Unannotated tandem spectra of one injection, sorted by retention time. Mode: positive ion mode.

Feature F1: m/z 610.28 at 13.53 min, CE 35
578.29|11
577.23|24
449.20|20
448.17|100
436.21|12
398.18|23
397.22|100
368.15|9
366.23|5
365.19|13
236.14|10
224.22|5
195.09|15
174.19|5

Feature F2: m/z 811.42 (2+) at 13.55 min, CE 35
1222.48|8
1221.45|7
1165.47|19
1164.46|17
1066.44|9
1065.39|8
788.07|15
737.41|25
736.55|100
723.07|12
722.44|7
680.45|61
679.79|33
666.09|25

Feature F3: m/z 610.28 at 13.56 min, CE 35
578.23|8
577.22|21
449.21|23
448.20|100
436.07|14
398.23|22
397.27|95
368.20|10
366.23|5
365.23|14
236.19|8
195.14|17

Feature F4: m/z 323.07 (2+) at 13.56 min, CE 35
570.02|11
516.03|65
441.07|14
396.06|12
387.04|92
314.50|69
291.60|48
285.55|50
276.76|4
258.56|42
130.12|100

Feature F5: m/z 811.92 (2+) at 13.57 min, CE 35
1222.50|13
1166.44|9
1165.44|25
1164.41|10
1066.42|9
788.50|26
737.47|49
736.70|100
728.09|9
722.79|15
680.96|33
680.20|71
666.95|13
666.20|23

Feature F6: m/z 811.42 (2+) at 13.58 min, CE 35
1222.44|8
1221.42|9
1165.44|16
1164.43|18
1065.37|9
793.54|8
788.08|17
737.44|18
736.60|100
723.00|13
722.35|10
680.95|12
680.07|69
666.10|28

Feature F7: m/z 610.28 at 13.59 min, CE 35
592.33|4
578.31|9
577.18|20
449.29|21
448.17|100
436.14|13
398.21|23
397.18|96
368.17|11
365.19|14
236.11|10
195.11|17

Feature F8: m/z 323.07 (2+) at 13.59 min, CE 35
570.09|13
515.98|75
441.03|15
396.04|15
387.07|100
339.06|5
314.53|81
304.88|4
291.61|50
285.60|51
276.81|7
258.55|59
130.16|93

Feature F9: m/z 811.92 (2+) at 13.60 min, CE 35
1222.49|13
1166.45|11
1165.47|23
1164.60|12
1066.43|12
789.01|12
788.30|10
737.46|55
736.72|100
723.13|20
680.95|36
680.17|71
666.94|12
666.19|20

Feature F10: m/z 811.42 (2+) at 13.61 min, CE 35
1222.46|14
1221.46|14
1165.44|24
1164.43|28
1065.41|13
793.55|11
788.02|22
736.95|95
736.27|77
727.62|11
722.61|27
680.92|13
680.02|100
666.08|38

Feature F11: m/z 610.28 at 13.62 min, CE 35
578.29|9
577.28|22
449.18|24
448.20|98
436.09|13
398.28|25
397.24|100
368.15|11
366.29|5
365.19|15
236.12|10
195.17|18

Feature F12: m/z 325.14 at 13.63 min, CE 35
269.20|4
268.14|19
163.10|10
145.13|100

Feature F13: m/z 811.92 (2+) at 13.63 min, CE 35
1222.51|10
1166.45|8
1165.43|19
1164.40|9
1066.43|6
793.98|7
788.52|19
737.86|6
736.90|100
723.06|14
680.97|22
680.18|50
667.09|5
666.16|17

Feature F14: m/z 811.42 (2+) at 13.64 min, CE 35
1222.53|12
1165.47|21
1164.48|16
1066.50|9
793.57|10
788.20|12
737.46|26
736.71|100
727.94|16
722.63|18
680.96|23
680.13|72
666.58|19
665.92|12

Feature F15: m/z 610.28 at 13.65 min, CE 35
578.23|9
577.23|23
449.18|22
448.21|100
436.08|13
398.22|26
397.18|93
368.16|11
366.24|4
365.19|14
236.11|10
195.08|17

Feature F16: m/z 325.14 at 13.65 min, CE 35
269.22|7
268.16|29
163.09|10
145.16|100

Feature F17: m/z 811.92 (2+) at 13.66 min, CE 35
1222.47|13
1166.47|13
1165.47|26
1164.46|11
793.52|12
789.00|12
788.29|15
737.45|59
736.74|100
722.95|25
680.94|39
680.22|75
667.04|12
666.24|24

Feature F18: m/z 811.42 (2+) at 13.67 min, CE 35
1222.41|14
1165.51|30
1164.43|18
1066.38|13
1065.34|11
793.37|14
788.18|19
736.94|100
736.23|35
722.63|21
681.09|18
680.30|60
679.70|23
666.11|35

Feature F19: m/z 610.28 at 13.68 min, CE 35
578.34|9
577.19|22
449.30|22
448.17|100
436.07|14
398.31|22
397.17|95
368.22|12
366.20|5
365.19|14
236.21|8
195.13|19

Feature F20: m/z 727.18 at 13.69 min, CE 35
551.16|14
389.08|100

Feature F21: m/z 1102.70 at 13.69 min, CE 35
1084.54|35
1044.36|30
893.06|8
860.20|6
666.29|100
665.15|54
648.24|26
647.19|16
608.43|9
504.30|6
487.11|7
486.19|15
485.08|16
340.17|6

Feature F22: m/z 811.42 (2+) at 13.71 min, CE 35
1222.53|7
1221.50|9
1165.45|18
1164.47|15
1066.43|6
1065.42|8
793.57|9
788.08|17
737.44|20
736.62|100
722.66|19
680.49|47
679.81|33
666.13|22

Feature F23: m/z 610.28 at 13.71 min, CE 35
578.20|10
577.23|23
449.30|25
448.20|100
436.16|11
398.22|29
397.20|90
368.12|10
366.30|6
365.21|14
236.20|9
195.04|17

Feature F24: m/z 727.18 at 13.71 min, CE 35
551.07|14
389.12|100

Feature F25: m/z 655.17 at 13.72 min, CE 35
637.07|8
580.09|70
562.01|5
525.99|100
505.05|11
451.14|35
409.13|7
376.03|42
355.17|13
348.06|4
280.11|5
241.06|8

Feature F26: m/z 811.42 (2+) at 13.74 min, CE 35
1222.54|7
1221.52|12
1165.48|17
1164.42|21
1066.39|7
1065.44|7
793.07|8
788.07|15
737.40|21
736.52|100
722.59|21
681.02|12
680.03|71
666.02|29

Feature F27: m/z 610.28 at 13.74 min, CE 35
578.38|9
577.25|25
449.15|24
448.14|98
436.06|14
398.22|22
397.19|100
368.16|12
366.24|5
365.21|14
236.20|10
195.20|17

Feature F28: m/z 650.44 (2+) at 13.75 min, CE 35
1101.29|100
789.80|7
731.15|4
699.07|4
690.39|4
661.45|5
549.00|4
199.36|6

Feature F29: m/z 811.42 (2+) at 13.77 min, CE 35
1222.44|7
1221.53|9
1165.51|13
1164.44|17
1065.41|9
788.49|11
787.76|9
737.45|17
736.58|100
723.16|11
722.35|6
680.36|46
679.72|24
666.07|19

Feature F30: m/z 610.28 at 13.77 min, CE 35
578.22|10
577.28|24
449.17|24
448.17|95
436.08|12
398.21|25
397.19|100
368.20|11
366.25|7
365.24|15
236.21|9
195.13|19

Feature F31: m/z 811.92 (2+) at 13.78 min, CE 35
1222.49|9
1166.46|8
1165.45|18
1164.39|8
1066.40|7
793.71|8
788.30|11
737.90|7
736.96|100
723.56|6
722.75|11
680.93|23
680.22|48
666.58|19

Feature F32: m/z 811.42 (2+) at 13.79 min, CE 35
1222.50|12
1221.50|14
1165.48|22
1164.45|31
1065.39|13
793.15|12
788.09|26
736.95|100
736.24|79
722.60|29
680.44|57
679.73|49
666.39|18
665.76|20

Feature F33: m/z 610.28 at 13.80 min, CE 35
578.30|8
577.25|24
449.28|22
448.21|100
436.17|14
398.20|24
397.22|98
368.14|11
366.21|5
365.20|15
236.15|10
195.11|17

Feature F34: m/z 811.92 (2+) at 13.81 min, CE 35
1222.51|14
1166.46|11
1165.48|24
1164.47|11
793.61|12
788.53|22
737.52|47
736.81|100
723.49|14
722.75|14
681.01|29
680.25|72
666.95|13
666.19|22

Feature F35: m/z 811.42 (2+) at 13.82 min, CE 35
1222.52|16
1221.50|9
1165.50|28
1164.45|17
1065.48|7
793.57|11
788.62|14
737.86|8
736.93|100
736.27|31
722.67|17
680.98|19
680.13|82
666.50|30

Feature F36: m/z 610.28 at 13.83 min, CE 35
578.21|8
577.19|23
449.21|20
448.13|95
436.08|13
398.22|25
397.18|100
368.18|10
366.22|4
365.20|14
236.11|8
195.13|15

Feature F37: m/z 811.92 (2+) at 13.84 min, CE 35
1222.48|11
1166.46|10
1165.45|23
1164.40|9
1066.38|10
793.63|10
788.30|13
737.50|42
736.77|100
722.98|26
680.99|31
680.21|64
666.84|9
666.23|20

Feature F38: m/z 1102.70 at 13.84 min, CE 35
1084.46|27
1044.29|31
1043.51|6
971.21|7
893.36|10
666.32|100
665.23|59
648.25|28
647.16|17
607.22|15
515.09|7
486.29|21
485.31|11
339.08|6

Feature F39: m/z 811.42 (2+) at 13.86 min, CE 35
1222.47|10
1221.49|11
1165.46|17
1164.41|20
1065.35|10
793.05|7
788.44|12
787.75|7
737.42|16
736.59|100
722.60|18
680.49|45
679.72|34
666.06|23

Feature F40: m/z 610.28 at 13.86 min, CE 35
578.23|9
577.22|23
449.26|28
448.21|100
436.13|12
398.20|27
397.19|97
368.21|10
366.23|6
365.15|14
236.16|10
195.14|19

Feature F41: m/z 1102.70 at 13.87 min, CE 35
1084.63|43
1044.86|7
1044.18|27
989.48|7
892.28|8
666.32|100
665.17|61
648.40|22
647.31|19
608.30|13
504.24|6
486.26|16
485.40|17
339.28|10

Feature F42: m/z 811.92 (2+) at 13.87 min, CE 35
1222.48|16
1166.49|17
1165.44|25
1164.45|13
1066.43|12
794.02|14
788.50|26
737.45|64
736.73|100
722.77|22
680.95|44
680.23|76
666.97|13
666.14|29

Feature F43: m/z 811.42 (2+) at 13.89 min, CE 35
1222.45|9
1221.45|8
1165.52|17
1164.43|21
1066.47|7
1065.42|8
788.54|9
737.42|26
736.56|100
728.04|7
722.63|23
680.95|13
680.12|71
666.11|25

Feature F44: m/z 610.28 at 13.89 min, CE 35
578.29|9
577.22|24
449.19|26
448.21|100
436.14|14
398.22|22
397.20|97
368.13|12
366.26|4
365.23|13
236.18|9
224.25|4
195.08|19

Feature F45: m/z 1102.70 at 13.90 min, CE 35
1084.36|43
1044.48|38
1043.80|7
893.32|6
666.26|100
665.31|89
648.27|30
647.20|19
608.17|12
607.20|11
487.29|9
486.23|15
485.27|17
339.22|11

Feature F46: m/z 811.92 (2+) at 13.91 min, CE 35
1222.50|14
1165.46|27
1164.45|12
1066.40|11
793.59|12
788.30|16
737.46|57
736.69|100
723.51|11
722.82|18
680.96|38
680.17|73
666.98|12
666.23|27

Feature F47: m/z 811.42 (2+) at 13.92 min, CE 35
1222.51|12
1221.49|13
1165.46|19
1164.46|31
1065.40|11
793.99|9
788.43|21
787.78|8
736.92|100
736.27|55
722.65|26
680.43|64
679.73|40
666.07|34

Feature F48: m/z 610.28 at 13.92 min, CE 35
578.31|9
577.22|23
449.24|24
448.18|100
436.21|12
398.19|25
397.20|100
368.13|11
366.23|5
365.23|15
236.19|9
195.08|19

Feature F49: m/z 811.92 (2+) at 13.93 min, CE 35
1222.47|13
1166.44|11
1165.51|22
1164.52|10
793.71|9
789.01|9
788.27|10
737.52|45
736.80|100
723.13|17
680.97|29
680.15|55
666.92|10
666.20|22

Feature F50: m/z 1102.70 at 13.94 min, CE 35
1084.48|34
1044.30|20
971.43|7
892.42|13
666.21|100
665.16|55
648.22|26
647.24|22
633.37|8
608.27|11
607.32|10
505.27|7
486.32|19
485.27|13

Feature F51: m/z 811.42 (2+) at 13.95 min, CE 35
1222.52|13
1221.45|14
1165.47|23
1164.40|28
1065.40|11
792.98|11
788.07|24
736.93|100
736.25|66
722.68|30
680.48|76
679.77|48
666.50|27
665.79|18

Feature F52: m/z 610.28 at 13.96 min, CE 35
578.30|9
577.19|20
449.21|23
448.19|100
436.21|12
398.21|26
397.20|93
368.17|12
366.21|5
365.18|12
236.14|8
195.09|18

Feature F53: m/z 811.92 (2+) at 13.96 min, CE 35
1222.49|13
1166.51|10
1165.47|23
1066.33|10
788.52|25
737.48|42
736.77|100
728.12|11
723.48|10
722.71|14
680.49|81
679.77|12
666.98|9
666.17|20

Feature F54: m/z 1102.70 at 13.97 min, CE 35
1084.50|41
1044.39|27
971.37|7
893.39|11
892.00|8
835.36|7
666.29|100
665.28|70
648.23|19
647.20|16
608.29|12
486.32|16
485.24|17
339.20|9

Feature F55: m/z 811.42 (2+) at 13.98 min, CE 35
1222.52|11
1221.52|19
1165.48|23
1164.47|35
1065.42|12
788.50|18
787.82|13
736.97|100
736.31|96
727.92|13
722.62|28
680.49|70
679.79|59
666.01|37

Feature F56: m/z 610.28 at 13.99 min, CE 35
578.23|7
577.21|21
449.20|20
448.14|100
436.12|11
398.31|23
397.21|96
368.18|10
366.24|5
365.22|15
236.17|9
195.11|17

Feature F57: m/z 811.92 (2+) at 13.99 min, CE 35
1222.52|11
1166.49|9
1165.52|20
1164.54|10
793.51|10
789.01|10
788.23|13
737.12|100
736.50|28
722.82|16
681.01|33
680.16|57
667.02|10
666.25|21

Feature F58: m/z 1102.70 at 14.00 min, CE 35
1084.54|41
1044.41|21
1043.77|7
892.55|7
666.19|100
665.18|74
648.27|29
647.26|19
608.35|8
607.24|8
487.03|8
486.12|24
485.24|10
339.17|7

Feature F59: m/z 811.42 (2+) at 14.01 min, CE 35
1222.48|12
1221.46|13
1165.50|20
1164.49|27
1065.29|12
793.09|9
788.10|21
736.96|100
736.26|66
727.64|9
722.65|25
680.92|20
680.02|90
666.09|31

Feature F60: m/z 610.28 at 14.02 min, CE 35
578.25|9
577.17|23
449.18|23
448.18|100
436.19|13
398.20|23
397.16|100
368.11|12
366.18|5
365.20|16
236.22|9
195.19|17

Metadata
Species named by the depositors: Spinacia oleracea
Mass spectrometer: LTQ-FT (Thermo Fisher Scientific)
This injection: tissue: leaf; treatment: no film; cultivar: Nihon; organism: Spinacia oleracea
